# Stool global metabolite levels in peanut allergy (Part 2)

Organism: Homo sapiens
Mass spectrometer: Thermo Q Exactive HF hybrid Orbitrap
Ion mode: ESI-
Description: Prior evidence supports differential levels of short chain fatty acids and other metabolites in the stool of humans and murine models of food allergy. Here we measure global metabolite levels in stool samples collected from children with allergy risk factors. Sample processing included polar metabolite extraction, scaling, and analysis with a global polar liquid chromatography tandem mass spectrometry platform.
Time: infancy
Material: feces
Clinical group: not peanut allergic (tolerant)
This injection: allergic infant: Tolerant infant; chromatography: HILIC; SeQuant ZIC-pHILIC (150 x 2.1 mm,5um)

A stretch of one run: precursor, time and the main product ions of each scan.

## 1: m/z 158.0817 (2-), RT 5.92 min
ProductMz | 112.0395 | 158.0817 | 116.0708 | 86.0602 | 114.0915 | 114.0552 | 58.0288 | 84.0445 | 68.0495 | 140.0713
rel. int. | 100 | 85 | 72 | 60 | 45 | 39 | 12 | 11 | 6 | 4

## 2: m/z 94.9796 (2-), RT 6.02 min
ProductMz | 76.9690 | 94.9796
rel. int. | 100 | 42

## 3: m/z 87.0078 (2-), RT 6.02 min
ProductMz | 87.0442 | 87.0081
rel. int. | 100 | 2

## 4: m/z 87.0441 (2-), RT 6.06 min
ProductMz | 87.0442 | 79.5250 | 76.1295 | 77.9421 | 83.0816 | 76.0378 | 76.1067
rel. int. | 100 | 1 | 1 | 1 | 1 | 1 | 1

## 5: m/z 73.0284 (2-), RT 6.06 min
ProductMz | 73.0285 | 70.4299
rel. int. | 100 | 1

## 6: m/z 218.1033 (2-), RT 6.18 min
ProductMz | 88.0395 | 218.1033 | 146.0816 | 71.0492 | 71.0129 | 188.1122 | 99.0440 | 174.0964
rel. int. | 100 | 67 | 44 | 13 | 8 | 5 | 3 | 3

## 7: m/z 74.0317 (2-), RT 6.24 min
ProductMz | 74.0318
rel. int. | 100

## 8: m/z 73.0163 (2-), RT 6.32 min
ProductMz | 73.0285
rel. int. | 100

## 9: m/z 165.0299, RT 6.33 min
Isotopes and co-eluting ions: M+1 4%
ProductMz | 121.0399 | 165.0282 | 121.0652 | 119.0500
rel. int. | 100 | 11 | 5 | 4

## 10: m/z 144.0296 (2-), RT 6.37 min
ProductMz | 100.0031 | 144.0303 | 72.0075 | 156.1021 | 100.0390 | 86.3657 | 87.0364 | 86.9269 | 70.6996 | 83.1099 | 83.1282 | 58.0285 | 77.9478 | 83.0751 | 87.0308 | 86.9549 | 134.0950
rel. int. | 100 | 21 | 16 | 5 | 4 | 4 | 4 | 4 | 3 | 3 | 3 | 3 | 3 | 3 | 3 | 3 | 3

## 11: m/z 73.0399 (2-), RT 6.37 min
ProductMz | 73.0285
rel. int. | 100

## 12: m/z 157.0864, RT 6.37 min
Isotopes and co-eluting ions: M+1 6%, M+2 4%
ProductMz | 157.0865 | 127.0504
rel. int. | 100 | 2

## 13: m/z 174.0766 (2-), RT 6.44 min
ProductMz | 174.0768 | 128.0709 | 100.0760 | 58.0287 | 132.0657 | 86.0603 | 156.0661 | 112.0394 | 72.0443 | 114.0553 | 118.0504
rel. int. | 100 | 42 | 10 | 9 | 7 | 3 | 2 | 2 | 2 | 2 | 2

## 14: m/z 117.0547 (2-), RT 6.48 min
ProductMz | 71.0492 | 117.0549 | 99.0442 | 57.0335 | 87.0441 | 115.0387 | 73.0646 | 81.0333 | 73.0282
rel. int. | 100 | 55 | 28 | 17 | 10 | 8 | 6 | 6 | 5

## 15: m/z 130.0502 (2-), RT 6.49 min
ProductMz | 88.0394 | 130.0501
rel. int. | 100 | 13

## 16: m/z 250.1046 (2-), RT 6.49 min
ProductMz | 250.1051 | 79.9564 | 96.9592 | 359.1175 | 95.9513 | 411.1856 | 300.3728
rel. int. | 100 | 5 | 4 | 3 | 1 | 1 | 1

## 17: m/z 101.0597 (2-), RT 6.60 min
ProductMz | 101.0599 | 56.9947 | 60.9918 | 76.6056 | 107.8829 | 76.7964 | 76.6268 | 83.7522 | 77.9456 | 83.7468 | 73.4070 | 70.7010 | 106.5801 | 82.2620 | 61.1560 | 54.2878 | 62.2792
rel. int. | 100 | 7 | 5 | 1 | 1 | 1 | 1 | 1 | 1 | 1 | 1 | 1 | 1 | 1 | 1 | 1 | 1

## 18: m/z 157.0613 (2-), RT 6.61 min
ProductMz | 113.0711 | 157.0627 | 127.0505 | 111.0552 | 113.0345 | 97.0393 | 114.0555 | 134.0292 | 83.0971 | 107.8795 | 83.0666 | 83.3243
rel. int. | 100 | 86 | 38 | 11 | 10 | 5 | 5 | 3 | 3 | 3 | 3 | 3

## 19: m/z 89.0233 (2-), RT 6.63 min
ProductMz | 89.0235 | 58.9372 | 80.0934 | 76.6735 | 96.2293 | 76.6688 | 76.7757 | 87.0067 | 71.0124 | 77.9430 | 86.3651 | 73.4471 | 83.9993 | 83.9145 | 83.8046 | 70.3979 | 107.8859 | 64.5426 | 73.5139 | 101.5520 | 70.3752 | 73.3859 | 59.0125 | 73.4428
rel. int. | 100 | 2 | 2 | 2 | 2 | 2 | 2 | 2 | 2 | 2 | 2 | 2 | 2 | 2 | 1 | 1 | 1 | 1 | 1 | 1 | 1 | 1 | 1 | 1

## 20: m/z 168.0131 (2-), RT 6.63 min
ProductMz | 168.0123 | 81.9521 | 108.9758 | 81.9602 | 82.9599 | 79.9562 | 126.0020 | 102.0545 | 100.0390
rel. int. | 100 | 38 | 10 | 6 | 4 | 3 | 3 | 2 | 2

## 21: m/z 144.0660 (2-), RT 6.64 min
ProductMz | 102.0552 | 144.0650 | 100.0758 | 156.1022 | 126.0553 | 58.0284 | 202.0712 | 200.0926 | 100.0027 | 184.3318 | 83.9831 | 133.7590 | 156.0134 | 101.6201 | 184.4836 | 73.6074 | 96.2295 | 54.1291 | 130.0863 | 156.0257 | 92.2283 | 84.0443 | 92.8726 | 70.6279 | 106.9030 | 70.6011 | 76.8992 | 76.8666
rel. int. | 100 | 64 | 64 | 37 | 32 | 29 | 10 | 9 | 9 | 7 | 7 | 6 | 6 | 6 | 6 | 6 | 6 | 5 | 5 | 5 | 5 | 5 | 5 | 5 | 5 | 5 | 5 | 5

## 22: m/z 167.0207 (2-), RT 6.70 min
ProductMz | 167.0207 | 79.9564 | 80.9559 | 106.9798 | 80.9645 | 107.9826 | 103.0579
rel. int. | 100 | 35 | 6 | 4 | 3 | 3 | 2

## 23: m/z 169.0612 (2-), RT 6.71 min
ProductMz | 169.0616 | 151.0508 | 123.0556 | 72.9920 | 81.9519 | 93.0449 | 156.0221 | 81.0449
rel. int. | 100 | 55 | 48 | 14 | 4 | 3 | 2 | 2

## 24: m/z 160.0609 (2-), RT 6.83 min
ProductMz | 160.0609 | 74.0237 | 58.0288 | 130.0501 | 116.0496 | 116.0348 | 98.0599 | 118.0502 | 98.0239 | 114.0551 | 142.0504 | 70.0285 | 112.0397 | 84.0443 | 88.0396 | 104.0340 | 71.0489
rel. int. | 100 | 71 | 57 | 25 | 19 | 17 | 14 | 13 | 12 | 11 | 10 | 9 | 7 | 7 | 3 | 3 | 2

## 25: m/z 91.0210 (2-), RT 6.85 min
ProductMz | 74.9898 | 93.0004 | 91.0211 | 59.9662 | 75.9612
rel. int. | 100 | 65 | 17 | 12 | 5

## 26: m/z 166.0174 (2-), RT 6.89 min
ProductMz | 166.0175 | 79.9563 | 106.9799 | 80.9641 | 124.0065 | 102.0550 | 100.0395
rel. int. | 100 | 41 | 8 | 5 | 3 | 2 | 2

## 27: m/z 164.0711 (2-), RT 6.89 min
ProductMz | 164.0712 | 147.0445 | 72.0080 | 120.0447
rel. int. | 100 | 98 | 24 | 3

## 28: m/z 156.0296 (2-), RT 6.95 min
ProductMz | 110.0239 | 112.0394 | 84.0442 | 111.0317 | 82.8464
rel. int. | 100 | 11 | 10 | 9 | 3

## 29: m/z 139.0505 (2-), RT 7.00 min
ProductMz | 139.0507 | 156.0396 | 133.7807 | 77.9370 | 121.7787 | 76.8588 | 76.6487 | 56.4064 | 83.5793 | 83.9522 | 58.9320 | 100.4697
rel. int. | 100 | 46 | 36 | 33 | 32 | 30 | 30 | 29 | 27 | 27 | 24 | 22

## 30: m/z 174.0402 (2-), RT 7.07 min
ProductMz | 87.0078 | 156.0751 | 156.0296 | 174.0406 | 75.0118 | 112.0396
rel. int. | 100 | 76 | 33 | 25 | 16 | 12

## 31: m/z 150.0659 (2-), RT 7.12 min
ProductMz | 122.9750 | 111.0555 | 128.0523 | 63.9612 | 100.0390 | 72.0078 | 130.0863 | 58.0286 | 96.2287 | 156.3365 | 134.0336 | 300.3302 | 96.8610 | 76.8646 | 184.7021 | 88.0602 | 76.9439 | 107.0373 | 76.9230 | 84.0129 | 118.8877 | 94.9795 | 80.3790 | 107.0088 | 73.7046 | 73.7491 | 84.0462 | 281.8330
rel. int. | 100 | 65 | 61 | 49 | 43 | 41 | 19 | 18 | 17 | 15 | 15 | 13 | 13 | 13 | 13 | 12 | 11 | 11 | 11 | 10 | 10 | 10 | 10 | 10 | 10 | 10 | 9 | 9

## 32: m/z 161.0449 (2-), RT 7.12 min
ProductMz | 101.0235 | 161.0450 | 73.0285 | 87.0077 | 71.0128 | 159.0294 | 59.0127 | 143.0343 | 85.0285 | 74.0234 | 99.0437 | 72.9917 | 99.0072 | 57.0333 | 113.0231
rel. int. | 100 | 77 | 65 | 64 | 34 | 27 | 23 | 20 | 18 | 9 | 8 | 7 | 6 | 3 | 3

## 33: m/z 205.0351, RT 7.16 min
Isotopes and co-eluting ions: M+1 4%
ProductMz | 161.0451 | 101.0235 | 205.0354 | 73.0285 | 87.0078 | 71.0128 | 159.0290 | 59.0128
rel. int. | 100 | 16 | 14 | 10 | 9 | 5 | 4 | 4

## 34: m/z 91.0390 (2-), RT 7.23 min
ProductMz | 74.9898 | 93.0004 | 59.0128 | 59.9662 | 75.9614
rel. int. | 100 | 71 | 31 | 10 | 5

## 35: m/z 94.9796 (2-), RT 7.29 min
ProductMz | 76.9690 | 94.9797
rel. int. | 100 | 46

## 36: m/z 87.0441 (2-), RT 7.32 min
ProductMz | 87.0442 | 54.1223 | 76.8494 | 70.6912 | 80.3031 | 76.6330 | 70.3660 | 58.9313 | 77.9375 | 70.5738 | 66.3984 | 67.4427 | 73.7989
rel. int. | 100 | 2 | 2 | 1 | 1 | 1 | 1 | 1 | 1 | 1 | 1 | 1 | 1

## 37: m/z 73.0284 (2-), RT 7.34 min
ProductMz | 73.0285 | 70.4571 | 77.9385 | 76.4754
rel. int. | 100 | 1 | 1 | 1

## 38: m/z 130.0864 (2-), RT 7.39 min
ProductMz | 130.0866 | 101.5080 | 76.7525 | 77.9449 | 83.8940 | 96.6190 | 107.8822 | 76.7189 | 133.8050 | 73.5697 | 76.7569 | 80.2577 | 87.8951 | 86.3690 | 92.1298 | 83.8151 | 80.3442 | 67.5629 | 76.4761 | 70.6337 | 76.9115 | 111.1927 | 87.7720 | 88.0383 | 73.4037
rel. int. | 100 | 1 | 1 | 1 | 1 | 1 | 1 | 1 | 1 | 1 | 1 | 1 | 1 | 1 | 1 | 1 | 1 | 1 | 1 | 1 | 1 | 1 | 1 | 1 | 1

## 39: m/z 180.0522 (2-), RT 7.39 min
ProductMz | 180.0523 | 135.0304 | 163.0256 | 122.0224 | 66.0087 | 92.0245 | 137.0463 | 165.0287 | 120.0070 | 79.0163 | 92.0117 | 123.0063
rel. int. | 100 | 26 | 16 | 8 | 8 | 6 | 5 | 5 | 2 | 1 | 1 | 1

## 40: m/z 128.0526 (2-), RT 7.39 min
ProductMz | 72.0082 | 100.0395 | 77.9467 | 130.0863 | 125.0715 | 83.9158 | 111.0552 | 111.5399 | 107.8879 | 80.2251 | 96.2302 | 76.6351 | 83.8163 | 133.6908 | 73.5430 | 83.8698 | 73.4356 | 76.6681 | 118.6769 | 125.1229 | 67.6621 | 116.6632 | 83.8871 | 70.6292 | 125.0135
rel. int. | 100 | 27 | 26 | 22 | 21 | 20 | 19 | 17 | 16 | 16 | 16 | 16 | 16 | 15 | 14 | 14 | 14 | 13 | 13 | 13 | 13 | 12 | 12 | 12 | 11

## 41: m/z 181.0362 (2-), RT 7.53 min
ProductMz | 181.0365 | 138.0302 | 96.0194 | 136.0351 | 83.0238 | 69.0081 | 166.0129 | 110.0351 | 122.0222 | 164.0285 | 156.0404 | 121.0288 | 123.0066 | 76.5139
rel. int. | 100 | 15 | 3 | 2 | 2 | 2 | 2 | 2 | 2 | 2 | 1 | 1 | 1 | 1

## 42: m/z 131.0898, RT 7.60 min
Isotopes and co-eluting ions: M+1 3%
ProductMz | 131.0902 | 77.9459 | 107.8827 | 58.9389 | 101.0176 | 80.0717 | 54.0681
rel. int. | 100 | 1 | 1 | 1 | 1 | 1 | 1

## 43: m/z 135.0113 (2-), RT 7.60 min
ProductMz | 63.9614 | 79.9560 | 76.9690 | 92.0245 | 107.8859 | 76.6436 | 80.2814 | 60.9741 | 86.3651 | 70.6997 | 96.2260 | 106.4753 | 114.3657 | 58.9370 | 53.5454 | 101.3696 | 70.4360 | 73.4177 | 106.8771 | 58.2821 | 54.1285 | 70.8531 | 62.8403
rel. int. | 100 | 81 | 35 | 28 | 22 | 19 | 19 | 17 | 17 | 17 | 16 | 16 | 16 | 16 | 16 | 16 | 15 | 15 | 15 | 14 | 14 | 14 | 13

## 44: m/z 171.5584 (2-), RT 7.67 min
ProductMz | 88.0394 | 72.0081 | 183.0928 | 211.0883 | 171.5589 | 149.5627 | 156.0807 | 84.0439 | 284.1031 | 114.0185 | 142.0651 | 128.0162 | 128.0706 | 167.0604 | 156.3137 | 110.0597 | 134.0154 | 195.0556 | 84.0296 | 84.0611 | 184.0958 | 54.1308 | 221.5378 | 77.0324 | 159.1579 | 71.0126 | 96.2311 | 84.2652
rel. int. | 100 | 34 | 32 | 30 | 27 | 23 | 18 | 15 | 13 | 12 | 7 | 6 | 6 | 6 | 6 | 6 | 5 | 5 | 5 | 5 | 5 | 4 | 4 | 4 | 4 | 4 | 4 | 4

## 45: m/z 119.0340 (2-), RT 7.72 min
ProductMz | 59.0126 | 96.2271 | 83.4803 | 76.3806 | 96.2974 | 83.4860 | 79.8149 | 67.3170 | 107.8838 | 87.4103 | 91.5596 | 58.9372 | 83.5688 | 73.1670 | 91.6185 | 73.1878 | 79.7462 | 91.6529 | 76.4386 | 76.4879 | 83.5004 | 64.4185 | 83.4282 | 83.5341 | 96.1519 | 76.4817 | 83.3754 | 102.1569
rel. int. | 100 | 49 | 42 | 41 | 41 | 37 | 36 | 36 | 35 | 32 | 31 | 29 | 29 | 29 | 28 | 28 | 28 | 28 | 27 | 27 | 27 | 26 | 26 | 26 | 26 | 26 | 25 | 24

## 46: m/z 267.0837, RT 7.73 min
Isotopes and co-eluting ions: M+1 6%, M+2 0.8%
ProductMz | 204.0877 | 61.9873 | 158.0806
rel. int. | 100 | 75 | 4

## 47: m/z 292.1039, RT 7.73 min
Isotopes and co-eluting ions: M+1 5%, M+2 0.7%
ProductMz | 89.0234 | 142.0503 | 83.0128
rel. int. | 100 | 18 | 8

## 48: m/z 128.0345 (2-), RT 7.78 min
ProductMz | 128.0345 | 82.0286 | 77.9451 | 107.8833 | 83.9070 | 76.7109 | 76.7062 | 133.9052 | 133.9166 | 76.7645 | 86.3660 | 64.4172 | 87.8522 | 73.4328 | 63.9269
rel. int. | 100 | 1 | 1 | 1 | 1 | 1 | 1 | 1 | 1 | 1 | 1 | 1 | 1 | 1 | 1

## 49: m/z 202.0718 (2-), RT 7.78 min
ProductMz | 202.0721 | 84.0445 | 140.0712 | 156.0661 | 59.0128 | 184.0614 | 158.0814 | 156.0293 | 112.0395 | 71.0127 | 158.0457 | 133.7715
rel. int. | 100 | 12 | 8 | 6 | 6 | 4 | 3 | 1 | 1 | 1 | 1 | 1

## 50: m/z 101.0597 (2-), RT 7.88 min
ProductMz | 101.0599 | 56.9946 | 60.9920 | 83.3734 | 107.8865 | 79.6858 | 83.5426 | 76.8157 | 58.9412 | 76.2851 | 79.6519 | 96.0152 | 79.8722 | 91.8367 | 67.0260 | 58.9382
rel. int. | 100 | 8 | 5 | 2 | 2 | 1 | 1 | 1 | 1 | 1 | 1 | 1 | 1 | 1 | 1 | 1

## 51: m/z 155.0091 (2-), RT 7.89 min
ProductMz | 111.0191 | 155.0093
rel. int. | 100 | 4
